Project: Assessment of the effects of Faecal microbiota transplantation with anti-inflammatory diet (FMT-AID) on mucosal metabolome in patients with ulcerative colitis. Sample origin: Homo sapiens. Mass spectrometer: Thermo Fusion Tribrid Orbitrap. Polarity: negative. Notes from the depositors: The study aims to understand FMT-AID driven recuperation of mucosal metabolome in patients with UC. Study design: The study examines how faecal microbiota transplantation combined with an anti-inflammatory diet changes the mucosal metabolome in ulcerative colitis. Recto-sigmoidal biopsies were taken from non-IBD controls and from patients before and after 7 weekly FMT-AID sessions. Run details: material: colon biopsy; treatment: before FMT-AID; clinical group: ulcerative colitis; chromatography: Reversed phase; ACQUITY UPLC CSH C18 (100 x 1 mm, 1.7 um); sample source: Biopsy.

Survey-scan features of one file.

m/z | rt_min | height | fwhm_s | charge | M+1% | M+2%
827.565 | 10.36 | 3.9e4 | 57 | - | - | -
580.495 | 10.36 | 3.6e4 | 25 | - | - | -
325.196 | 10.36 | 2.8e4 | 48 | - | - | -
173.926 | 10.36 | 2.6e4 | 34 | - | - | -
521.331 | 10.36 | 2.3e4 | 128 | - | - | -
365.140 | 10.36 | 2.2e4 | 73 | - | - | -
549.220 | 10.36 | 1.9e4 | 20 | - | - | -
394.175 | 10.36 | 1.8e4 | 69 | - | - | -
328.904 | 10.36 | 1.6e4 | 28 | - | - | -
531.273 | 10.36 | 1.6e4 | 123 | - | - | -
356.979 | 10.36 | 1.3e4 | 18 | - | - | -
262.912 | 10.36 | 1.2e4 | 16 | - | - | -
568.495 | 10.36 | 1.2e4 | 18 | - | - | -
101.941 | 10.36 | 1.2e4 | 16 | - | - | -
408.191 | 10.36 | 1.1e4 | 30 | - | - | -
148.939 | 10.36 | 1.1e4 | 32 | - | - | -
378.277 | 10.36 | 1.1e4 | 53 | - | - | -
185.118 | 10.36 | 8.6e3 | 16 | - | - | -
598.308 | 10.36 | 8.6e3 | 16 | - | - | -
341.270 | 10.36 | 8.3e3 | 12 | - | - | -
81.296 | 10.36 | 7.6e3 | 28 | - | - | -
291.160 | 10.39 | 8.6e4 | 11 | 1 | 16 | -
339.215 | 10.39 | 4.7e4 | 7 | - | - | -
173.539 | 10.39 | 3.9e4 | 16 | - | - | -
408.312 | 10.39 | 3.8e4 | 7 | - | - | -
339.254 | 10.39 | 2.1e4 | 14 | - | - | -
129.936 | 10.39 | 1.9e4 | 34 | - | - | -
311.229 | 10.39 | 1.4e4 | 21 | - | - | -
574.313 | 10.39 | 1.2e4 | 7 | - | - | -
331.205 | 10.42 | 8.6e4 | 5 | - | - | -
305.189 | 10.42 | 1.8e4 | 7 | - | - | -
287.223 | 10.42 | 1.4e4 | 16 | - | - | -
536.299 | 10.42 | 1.3e4 | 11 | - | - | -
376.156 | 10.45 | 6.1e4 | 7 | - | - | -
267.197 | 10.45 | 5.9e4 | 11 | - | - | -
419.153 | 10.48 | 6.5e4 | 7 | - | - | -
455.203 | 10.48 | 5.1e4 | 7 | - | - | -
402.150 | 10.48 | 5.0e4 | 7 | - | - | -
449.186 | 10.48 | 4.7e4 | 7 | - | - | -
79.807 | 10.48 | 2.3e4 | 7 | - | - | -
357.280 | 10.48 | 1.0e4 | 12 | - | - | -
378.242 | 10.51 | 2.0e4 | 18 | - | - | -
460.156 | 10.51 | 1.8e4 | 7 | - | - | -
127.015 | 10.51 | 9.6e3 | 39 | - | - | -
743.413 | 10.53 | 8.1e4 | 7 | - | - | -
411.215 | 10.53 | 5.0e4 | 7 | - | - | -
90.994 | 10.53 | 3.2e4 | 30 | - | - | -
325.118 | 10.53 | 1.8e4 | 7 | - | - | -
424.247 | 10.56 | 6.2e4 | 7 | - | - | -
283.228 | 10.56 | 3.1e4 | 11 | - | - | -
358.145 | 10.56 | 3.1e4 | 7 | - | - | -
299.223 | 10.56 | 2.4e4 | 9 | - | - | -
774.529 | 10.56 | 1.8e4 | 34 | - | - | -
425.364 | 10.56 | 1.7e4 | 48 | - | - | -
130.928 | 10.56 | 1.5e4 | 28 | - | - | -
249.113 | 10.56 | 9.9e3 | 11 | - | - | -
329.249 | 10.59 | 1.1e5 | 11 | - | - | -
305.176 | 10.59 | 9.0e4 | 14 | 1 | 20 | -
285.244 | 10.59 | 8.5e4 | 11 | 1 | 17 | -
653.345 | 10.59 | 8.0e4 | 7 | - | - | -
377.273 | 10.59 | 5.8e4 | 69 | - | - | -
315.197 | 10.59 | 5.6e4 | 9 | - | - | -
586.316 | 10.59 | 4.5e4 | 7 | - | - | -
311.179 | 10.59 | 1.9e4 | 68 | - | - | -
112.988 | 10.59 | 9.7e3 | 50 | - | - | -
242.176 | 10.59 | 8.2e3 | 16 | - | - | -
173.538 | 10.62 | 4.3e4 | 16 | - | - | -
353.201 | 10.62 | 3.4e4 | 85 | - | - | -
91.013 | 10.62 | 3.4e4 | 28 | - | - | -
325.248 | 10.62 | 1.9e4 | 52 | - | - | -
380.159 | 10.62 | 1.0e4 | 7 | - | - | -
557.289 | 10.62 | 9.8e3 | 12 | - | - | -
339.268 | 10.62 | 9.8e3 | 32 | - | - | -
255.197 | 10.62 | 9.3e3 | 11 | - | - | -
140.035 | 10.62 | 8.9e3 | 18 | - | - | -
389.231 | 10.65 | 9.2e4 | 7 | - | - | -
360.161 | 10.65 | 7.0e4 | 9 | - | - | -
413.231 | 10.65 | 6.8e4 | 7 | - | - | -
416.338 | 10.65 | 5.1e4 | 7 | - | - | -
542.313 | 10.65 | 4.9e4 | 18 | 1 | 35 | -
815.554 | 10.65 | 3.4e4 | 36 | 1 | 50 | -
355.322 | 10.65 | 2.9e4 | 11 | - | - | -
357.220 | 10.65 | 2.4e4 | 7 | - | - | -
503.265 | 10.65 | 2.3e4 | 30 | - | - | -
327.233 | 10.65 | 2.1e4 | 7 | - | - | -
434.276 | 10.65 | 1.8e4 | 107 | - | - | -
162.982 | 10.65 | 1.4e4 | 280 | - | - | -
737.538 | 10.65 | 1.4e4 | 9 | - | - | -
566.347 | 10.65 | 1.4e4 | 14 | - | - | -
329.270 | 10.65 | 1.4e4 | 9 | - | - | -
828.568 | 10.65 | 1.3e4 | 48 | - | - | -
112.051 | 10.65 | 1.1e4 | 52 | - | - | -
701.513 | 10.65 | 8.5e3 | 7 | - | - | -
606.303 | 10.68 | 2.8e4 | 9 | - | - | -
518.250 | 10.71 | 1.9e4 | 12 | - | - | -
372.312 | 10.71 | 1.9e4 | 9 | - | - | -
537.326 | 10.71 | 1.7e4 | 112 | - | - | -
325.121 | 10.71 | 1.7e4 | 76 | - | - | -
325.148 | 10.71 | 1.3e4 | 150 | - | - | -
88.040 | 10.71 | 1.1e4 | 76 | - | - | -
269.212 | 10.74 | 1.1e5 | 11 | - | - | -
592.266 | 10.74 | 2.9e4 | 11 | - | - | -
452.287 | 10.74 | 2.2e4 | 64 | - | - | -
333.184 | 10.74 | 2.1e4 | 7 | - | - | -
500.297 | 10.74 | 1.7e4 | 11 | - | - | -
100.922 | 10.74 | 1.2e4 | 85 | - | - | -
243.197 | 10.77 | 5.5e4 | 12 | - | - | -
284.223 | 10.77 | 4.0e4 | 9 | - | - | -
395.244 | 10.77 | 3.7e4 | 7 | - | - | -
600.204 | 10.77 | 3.6e4 | 9 | - | - | -
405.174 | 10.77 | 3.2e4 | 11 | - | - | -
630.237 | 10.77 | 1.0e4 | 7 | - | - | -
526.315 | 10.80 | 1.0e5 | 7 | - | - | -
231.932 | 10.80 | 9.2e4 | 244 | - | - | -
545.276 | 10.80 | 2.4e4 | 16 | - | - | -
667.063 | 10.80 | 1.3e4 | 125 | - | - | -
232.932 | 10.80 | 1.2e4 | 146 | - | - | -
167.035 | 10.80 | 1.1e4 | 21 | - | - | -
549.320 | 10.80 | 1.1e4 | 66 | - | - | -
442.167 | 10.83 | 7.0e4 | 14 | 1 | 22 | -
313.239 | 10.83 | 5.9e4 | 9 | - | - | -
438.263 | 10.83 | 4.7e4 | 7 | - | - | -
532.302 | 10.83 | 3.8e4 | 12 | - | - | -
594.396 | 10.83 | 3.8e4 | 11 | - | - | -
383.236 | 10.83 | 3.5e4 | 7 | - | - | -
403.164 | 10.83 | 2.6e4 | 14 | - | - | -
400.156 | 10.83 | 2.3e4 | 12 | - | - | -
379.269 | 10.83 | 1.8e4 | 46 | - | - | -
384.161 | 10.83 | 1.8e4 | 16 | - | - | -
339.212 | 10.83 | 1.6e4 | 52 | - | - | -
492.182 | 10.83 | 1.3e4 | 9 | - | - | -
115.907 | 10.83 | 1.2e4 | 32 | - | - | -
300.152 | 10.83 | 8.9e3 | 27 | - | - | -
266.148 | 10.83 | 8.0e3 | 16 | - | - | -
435.251 | 10.86 | 1.1e5 | 9 | 1 | 24 | -
612.331 | 10.86 | 5.4e4 | 9 | 1 | 31 | -
509.396 | 10.86 | 5.2e4 | 7 | - | - | -
299.223 | 10.86 | 4.9e4 | 18 | 1 | 20 | -
415.247 | 10.86 | 4.4e4 | 7 | - | - | -
747.400 | 10.86 | 2.9e4 | 7 | - | - | -
656.319 | 10.86 | 2.9e4 | 7 | - | - | -
301.239 | 10.86 | 2.9e4 | 14 | - | - | -
65.370 | 10.86 | 2.4e4 | 12 | - | - | -
325.175 | 10.86 | 2.2e4 | 71 | - | - | -
437.304 | 10.86 | 2.0e4 | 11 | - | - | -
369.301 | 10.86 | 1.4e4 | 39 | - | - | -
405.159 | 10.86 | 9.7e3 | 7 | - | - | -
459.216 | 10.86 | 8.7e3 | 14 | - | - | -
529.281 | 10.89 | 1.2e5 | 7 | 1 | 33 | -
333.220 | 10.89 | 7.9e4 | 9 | - | - | -
632.318 | 10.89 | 6.9e4 | 7 | - | - | -
489.286 | 10.89 | 5.3e4 | 20 | 1 | 30 | -
335.217 | 10.89 | 2.5e4 | 7 | - | - | -
496.341 | 10.89 | 2.4e4 | 11 | - | - | -
130.928 | 10.89 | 2.2e4 | 62 | - | - | -
367.231 | 10.89 | 2.2e4 | 62 | - | - | -
458.268 | 10.89 | 2.1e4 | 7 | - | - | -
367.247 | 10.89 | 2.1e4 | 9 | - | - | -
319.191 | 10.89 | 1.4e4 | 16 | - | - | -
130.941 | 10.89 | 1.3e4 | 12 | - | - | -
142.929 | 10.89 | 9.9e3 | 27 | - | - | -
769.503 | 10.89 | 9.5e3 | 53 | - | - | -
191.020 | 10.89 | 9.4e3 | 53 | - | - | -
544.266 | 10.92 | 6.6e4 | 11 | - | - | -
173.539 | 10.92 | 6.0e4 | 16 | - | - | -
311.158 | 10.92 | 2.0e4 | 20 | - | - | -
709.407 | 10.92 | 2.0e4 | 11 | - | - | -
351.187 | 10.92 | 1.6e4 | 7 | - | - | -
185.118 | 10.92 | 1.4e4 | 52 | - | - | -
180.030 | 10.92 | 1.0e4 | 50 | - | - | -
477.343 | 10.95 | 7.8e4 | 14 | 1 | 30 | -
727.418 | 10.95 | 5.6e4 | 9 | 1 | 35 | -
594.282 | 10.95 | 2.7e4 | 12 | - | - | -
325.200 | 10.95 | 1.0e4 | 16 | - | - | -
403.307 | 10.98 | 9.3e4 | 11 | 1 | 24 | -
552.331 | 10.98 | 8.2e4 | 9 | 1 | 22 | -
635.480 | 10.98 | 3.2e4 | 7 | - | - | -
365.270 | 10.98 | 2.2e4 | 7 | - | - | -
725.402 | 10.98 | 2.2e4 | 7 | - | - | -
467.314 | 10.98 | 1.5e4 | 21 | - | - | -
554.383 | 10.98 | 1.4e4 | 7 | - | - | -
539.341 | 10.98 | 1.3e4 | 57 | - | - | -
447.252 | 10.98 | 1.2e4 | 76 | - | - | -
481.300 | 11.01 | 1.2e5 | 114 | - | - | -
524.299 | 11.01 | 1.2e5 | 135 | 1 | 27 | -
464.278 | 11.01 | 1.1e5 | 7 | 1 | 23 | -
619.289 | 11.01 | 9.7e4 | 89 | 1 | 32 | -
522.284 | 11.01 | 8.5e4 | 116 | 1 | 27 | -
509.289 | 11.01 | 8.3e4 | 126 | 1 | 29 | -
449.268 | 11.01 | 5.9e4 | 123 | 1 | 27 | -
434.268 | 11.01 | 5.8e4 | 9 | - | - | -
788.546 | 11.01 | 4.5e4 | 94 | - | - | -
325.173 | 11.01 | 3.3e4 | 64 | - | - | -
467.278 | 11.01 | 3.1e4 | 84 | - | - | -
750.529 | 11.01 | 2.7e4 | 39 | 1 | 42 | -
595.289 | 11.01 | 2.5e4 | 132 | - | - | -
800.546 | 11.01 | 2.4e4 | 23 | - | - | -
570.283 | 11.01 | 2.4e4 | 12 | - | - | -
824.546 | 11.01 | 2.3e4 | 14 | - | - | -
453.262 | 11.01 | 2.2e4 | 84 | - | - | -
